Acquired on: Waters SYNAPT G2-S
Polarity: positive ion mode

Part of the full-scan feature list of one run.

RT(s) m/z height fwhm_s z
394 551.243 1.2e3 41 -
394 147.080 1.2e3 52 -
394 118.066 1.1e3 101 -
394 337.163 9.5e2 20 -
394 333.204 7.5e2 45 -
399 173.133 1.8e3 49 -
399 511.250 1.8e3 52 -
399 289.141 1.4e3 29 -
399 473.175 1.2e3 24 -
399 319.227 9.2e2 54 -
399 391.208 7.6e2 45 -
399 393.189 6.4e2 32 -
402 283.188 1.9e3 29 -
402 475.191 1.9e3 25 1
402 189.164 1.8e3 32 -
402 193.122 1.8e3 42 -
402 207.174 1.7e3 20 -
402 263.163 1.6e3 52 -
402 365.193 1.5e3 40 -
402 429.208 1.5e3 20 -
402 151.076 1.4e3 42 -
402 221.154 1.2e3 62 -
402 377.230 1.2e3 53 -
402 275.201 1.1e3 25 -
402 539.279 1.0e3 42 -
402 249.185 9.3e2 50 -
402 463.191 9.0e2 29 -
402 307.189 9.0e2 70 -
402 149.098 6.2e2 29 -
406 401.216 1.4e3 29 -
406 483.218 1.3e3 54 -
406 165.128 1.2e3 20 -
406 175.112 1.2e3 62 -
406 309.168 1.2e3 62 -
406 557.288 7.5e2 42 -
406 451.229 5.6e2 33 -
406 379.210 5.4e2 45 -
406 373.199 5.0e2 32 -
411 319.190 2.0e3 17 -
411 301.179 1.2e3 15 -
411 509.235 1.0e3 45 -
411 217.122 9.7e2 74 -
411 537.263 8.2e2 65 -
414 395.170 2.1e3 45 -
414 425.214 2.0e3 29 -
414 517.241 1.9e3 17 -
414 175.149 1.5e3 82 -
414 163.148 1.2e3 69 -
414 144.992 1.1e3 65 -
414 149.133 1.0e3 101 -
414 261.146 1.0e3 82 -
414 309.205 1.0e3 28 -
414 347.183 9.5e2 61 -
414 375.213 6.8e2 49 -
414 523.286 5.6e2 41 -
414 229.195 4.6e2 32 -
419 223.133 1.7e3 33 -
419 265.179 1.1e3 37 -
419 541.297 9.3e2 17 -
419 243.211 8.1e2 37 -
419 493.239 6.9e2 60 -
419 337.200 5.4e2 20 -
419 477.245 3.6e2 33 -
422 393.152 1.3e3 20 -
422 247.132 1.3e3 25 -
422 189.127 1.2e3 82 -
422 563.281 1.0e3 25 -
422 305.211 7.6e2 20 -
422 299.137 5.5e2 28 -
422 279.194 4.3e2 24 -
427 281.226 1.8e3 24 -
427 331.189 1.2e3 37 -
427 289.142 3.4e2 28 -
427 208.944 3.3e2 44 -
427 491.223 3.1e2 25 -
431 115.965 2.1e3 201 -
431 467.224 2.0e3 40 -
431 371.165 1.3e3 25 -
431 267.157 4.6e2 25 -
431 156.890 2.5e2 35 -
434 215.180 2.0e3 25 -
434 469.240 1.6e3 45 -
434 227.179 1.4e3 74 -
434 119.087 1.1e3 28 -
434 358.280 1.1e3 25 -
434 455.263 8.6e2 16 -
434 337.234 8.5e2 20 -
434 249.148 5.0e2 20 -
434 479.263 4.3e2 20 -
439 383.167 9.2e2 32 -
439 327.160 8.7e2 32 -
442 495.256 8.3e2 32 -
447 479.275 1.4e3 23 -
447 303.232 1.4e3 16 -
447 356.279 1.4e3 16 -
447 441.184 1.2e3 16 -
447 464.282 5.1e2 20 -
447 361.199 3.8e2 35 -
447 359.181 3.3e2 16 -
447 505.274 3.1e2 44 -
451 245.079 1.2e3 20 -
451 125.971 1.8e2 31 -
455 449.251 1.7e3 20 -
455 323.181 1.3e3 28 -
455 493.277 1.2e3 28 -
455 515.282 1.0e3 24 -
455 287.200 9.6e2 15 -
455 537.302 7.4e2 15 -
455 277.178 3.6e2 56 -
455 361.235 2.9e2 36 -
455 275.161 2.5e2 47 -
459 491.261 4.7e2 43 -
459 132.056 4.7e2 120 -
459 317.173 4.1e2 28 -
459 470.292 3.3e2 36 -
459 207.136 2.8e2 23 -
462 317.135 1.1e3 12 -
462 228.269 9.1e2 28 -
462 343.186 5.8e2 20 -
462 372.236 2.5e2 16 -
462 405.171 2.2e2 36 -
462 345.168 1.7e2 39 -
467 220.112 3.1e2 80 -
470 507.289 6.9e2 13 -
470 293.172 5.7e2 24 -
470 112.967 4.0e2 75 -
470 133.976 3.2e2 39 -
470 135.971 1.7e2 41 -
470 134.072 1.6e2 20 -
475 268.264 2.1e3 28 -
475 329.207 1.2e3 13 -
475 105.071 1.2e3 23 -
475 619.306 3.4e2 16 -
475 148.087 2.9e2 36 -
475 221.157 2.6e2 20 -
475 303.194 2.4e2 28 -
475 333.206 2.3e2 52 -
478 235.167 5.6e2 39 -
478 345.201 5.1e2 31 -
478 226.952 2.7e2 56 -
483 337.234 1.7e3 20 -
483 345.204 1.2e3 16 -
483 245.151 8.8e2 15 -
483 255.209 5.4e2 20 -
483 237.145 5.4e2 20 -
483 149.059 3.5e2 31 -
483 134.068 2.7e2 120 -
483 142.986 2.6e2 72 -
483 116.963 2.3e2 56 -
483 101.964 2.3e2 97 -
483 104.071 2.0e2 44 -
487 323.162 9.5e2 16 -
487 259.167 6.5e2 36 -
487 325.198 4.1e2 20 -
487 311.220 1.9e2 39 -
487 331.207 1.6e2 35 -
490 140.994 4.6e2 119 -
490 102.955 4.3e2 135 -
490 305.209 2.9e2 39 -
490 247.167 2.3e2 60 -
495 367.245 1.4e3 16 -
495 117.960 8.2e2 206 -
495 191.105 2.4e2 28 -
498 116.972 3.2e2 72 -
498 201.074 3.1e2 47 -
498 149.083 2.8e2 36 -
498 250.177 2.0e2 36 -
498 209.190 1.9e2 31 -
498 118.976 1.6e2 23 -
503 141.984 1.8e3 160 -
503 385.178 1.4e3 41 1
503 436.344 1.2e3 31 -
503 329.207 9.1e2 21 -
503 311.126 4.7e2 39 -
503 109.102 2.1e2 31 -
503 225.110 1.6e2 24 -
506 309.185 7.4e2 28 -
506 315.192 2.8e2 35 -
506 621.268 2.3e2 44 -
511 100.957 2.1e3 169 -
511 360.360 6.1e2 16 -
511 165.991 5.6e2 91 -
511 215.890 3.4e2 56 -
511 365.230 3.2e2 33 -
511 140.996 2.9e2 84 -
511 137.965 1.6e2 44 -
514 593.326 9.2e2 31 -
514 351.193 8.5e2 20 -
514 361.147 3.7e2 41 -
518 105.034 5.0e2 23 -
523 625.358 1.3e3 28 -
523 517.333 6.9e2 21 -
523 353.170 2.4e2 28 -
523 449.199 1.6e2 28 -
526 149.024 2.1e3 21 -
526 124.965 1.6e3 95 -
526 279.193 1.3e3 23 -
526 126.960 6.2e2 115 -
526 292.231 2.7e2 23 -
526 195.123 2.0e2 36 -
531 317.118 1.8e3 23 -
531 277.214 1.3e3 16 -
531 669.375 9.5e2 20 -
531 383.183 6.4e2 16 -
534 548.851 1.6e3 12 -
534 595.350 1.3e3 20 -
534 559.314 9.6e2 25 -
534 508.382 6.6e2 25 -
534 475.302 6.5e2 37 -
534 519.330 5.6e2 25 -
534 174.089 5.4e2 109 -
534 100.511 5.4e2 99 -
534 563.356 3.9e2 20 -
534 541.338 3.9e2 28 -
534 289.126 2.2e2 67 -
534 138.980 2.1e2 48 -
539 487.325 9.3e2 15 -
539 453.791 5.3e2 20 -
542 550.426 1.9e3 28 1
542 331.226 1.6e3 48 -
542 548.351 1.2e3 20 -
542 345.237 1.2e3 16 -
542 409.266 1.0e3 16 -
542 343.224 7.0e2 20 -
546 550.431 1.9e3 28 1
546 504.326 1.5e3 12 -
546 347.197 1.5e3 23 -
546 482.312 1.5e3 15 2
546 291.229 1.4e3 20 -
546 663.457 1.4e3 28 -
546 265.253 1.0e3 12 -
546 526.341 7.1e2 15 -
546 438.788 6.7e2 15 -
546 287.200 3.6e2 24 -
551 575.411 1.5e3 28 -
551 379.224 1.5e3 20 -
551 555.357 8.8e2 17 -
551 367.244 6.9e2 53 -
551 349.235 4.9e2 28 -
551 181.072 4.8e2 113 -
551 377.263 3.1e2 37 -
551 221.163 3.0e2 76 -
554 531.383 1.7e3 17 -
554 533.345 1.7e3 17 -
554 511.333 1.4e3 17 -
554 313.234 1.2e3 28 -
554 399.213 1.1e3 21 -
554 305.245 9.8e2 32 -
554 405.174 6.0e2 60 -
554 497.311 5.4e2 37 -
559 489.319 1.5e3 17 -
559 623.382 6.0e2 73 -
559 104.071 5.7e2 163 -
559 399.272 5.0e2 24 -
559 306.247 3.9e2 33 -
559 665.296 3.4e2 25 -
562 823.572 2.0e3 17 -
562 313.214 1.9e3 32 -
562 151.098 6.6e2 28 -
562 195.123 5.6e2 53 -
562 374.303 5.5e2 24 -
562 779.148 4.8e2 72 -
567 100.958 1.3e3 40 -
567 664.517 8.8e2 24 -
567 518.340 8.7e2 15 -
567 622.471 7.6e2 28 -
567 355.245 5.7e2 32 -
567 533.219 4.8e2 113 -
567 220.111 4.4e2 77 -
567 143.960 4.4e2 140 -
567 329.207 4.1e2 52 -
567 339.156 2.9e2 32 -
567 307.186 2.7e2 48 -
571 200.863 1.5e3 97 -
571 236.167 1.2e3 49 -
571 351.253 9.0e2 25 -
571 317.205 7.4e2 20 -
571 445.167 6.0e2 69 -
571 180.114 4.9e2 73 -
571 185.889 3.8e2 77 -
571 338.341 3.5e2 57 -
571 153.067 3.3e2 15 -
574 383.275 2.0e3 37 -
574 427.303 1.7e3 15 -
574 373.232 1.4e3 20 -
574 187.126 1.3e3 258 -
574 663.463 1.2e3 49 -
574 427.246 9.7e2 20 -
574 547.361 7.3e2 28 -
574 216.129 6.0e2 32 -
574 329.229 4.9e2 141 -
574 136.049 4.4e2 126 -
574 398.241 4.1e2 77 -
574 128.954 3.2e2 28 -
574 182.058 3.0e2 37 -
574 132.988 2.6e2 44 -
579 282.279 2.0e3 20 -
579 749.535 1.4e3 13 -
579 415.275 9.3e2 28 -
579 114.067 9.0e2 161 -
579 503.336 8.2e2 15 -
579 216.837 7.9e2 49 -
579 531.387 7.8e2 25 -
579 459.308 7.8e2 20 -
579 353.208 7.4e2 37 -
579 595.344 7.1e2 37 -
579 339.250 6.2e2 35 -
579 706.515 5.9e2 17 -
579 333.275 5.7e2 40 -
579 381.258 4.1e2 32 -
583 793.562 1.9e3 28 -
583 139.989 1.3e3 40 -
583 282.221 1.2e3 254 -
583 609.360 1.1e3 20 -
583 241.178 4.4e2 73 -
583 227.126 3.8e2 85 -
583 277.177 3.5e2 52 -
583 138.055 3.5e2 40 -
583 284.815 3.3e2 49 -
583 442.300 3.2e2 45 -
583 608.786 3.2e2 32 -
583 308.206 3.0e2 53 -
587 250.178 2.0e3 25 -
587 353.265 1.6e3 20 -
587 481.314 1.4e3 25 -
587 224.029 8.4e2 157 -
587 148.087 8.4e2 28 -
587 617.459 8.4e2 20 -
587 252.876 8.3e2 80 -
587 385.272 7.8e2 17 -
587 139.087 5.1e2 169 -
587 382.315 4.7e2 37 -
587 191.130 3.5e2 52 -
587 377.212 3.4e2 37 -
587 259.093 3.4e2 61 -
587 284.331 2.7e2 73 -
591 201.073 1.2e3 241 -
591 359.105 1.2e3 40 -
591 156.043 9.0e2 60 -
591 402.358 5.9e2 45 -
591 114.092 4.2e2 50 -
591 817.665 3.2e2 44 -
591 719.538 3.2e2 32 -
591 375.080 3.1e2 32 -
591 295.152 2.7e2 40 -
591 190.109 2.4e2 41 -
596 565.385 1.9e3 20 -
596 360.243 1.4e3 261 -
596 379.114 8.0e2 20 -
596 719.526 7.3e2 37 -
596 803.647 4.5e2 28 -
596 134.071 4.2e2 61 -
596 733.538 4.0e2 80 -
596 329.158 3.0e2 20 -
599 549.412 1.8e3 20 -
599 447.101 6.4e2 20 -
599 245.137 6.4e2 226 -
599 787.584 5.9e2 85 -
599 411.119 5.6e2 37 -
599 449.198 5.4e2 57 -
599 350.254 4.6e2 178 -
599 388.850 4.1e2 65 -
599 352.810 3.5e2 45 -
599 338.107 2.9e2 40 -
603 213.146 1.1e3 241 -
603 185.115 8.2e2 229 -
603 771.612 5.4e2 40 -
603 136.022 5.1e2 60 -
603 303.104 5.0e2 40 -
603 305.156 5.0e2 226 -
603 473.303 4.6e2 41 -
603 249.183 4.5e2 45 -
603 229.068 4.3e2 60 -
603 675.512 4.3e2 24 -
603 299.110 3.3e2 93 -
603 135.092 3.1e2 45 -
603 479.108 2.5e2 20 -
608 455.333 1.9e3 32 -
608 361.146 1.5e3 238 -
608 405.171 8.9e2 125 -
608 411.309 8.9e2 33 -
608 787.574 6.4e2 17 1
608 163.098 6.1e2 97 -
608 481.294 4.8e2 20 -
608 317.137 4.2e2 130 -
608 377.175 2.7e2 25 -
608 335.218 2.5e2 40 -
611 232.170 4.5e2 32 -
611 147.092 4.3e2 174 -
611 313.162 4.2e2 33 -
611 401.145 3.4e2 28 -
611 504.846 3.3e2 52 -
611 579.325 3.0e2 21 -
611 388.393 2.9e2 52 -
616 397.292 1.3e3 20 -
616 383.314 1.2e3 17 -
616 285.204 7.5e2 121 -
616 259.116 5.7e2 105 -
616 498.899 5.5e2 57 -
616 307.188 4.8e2 76 -
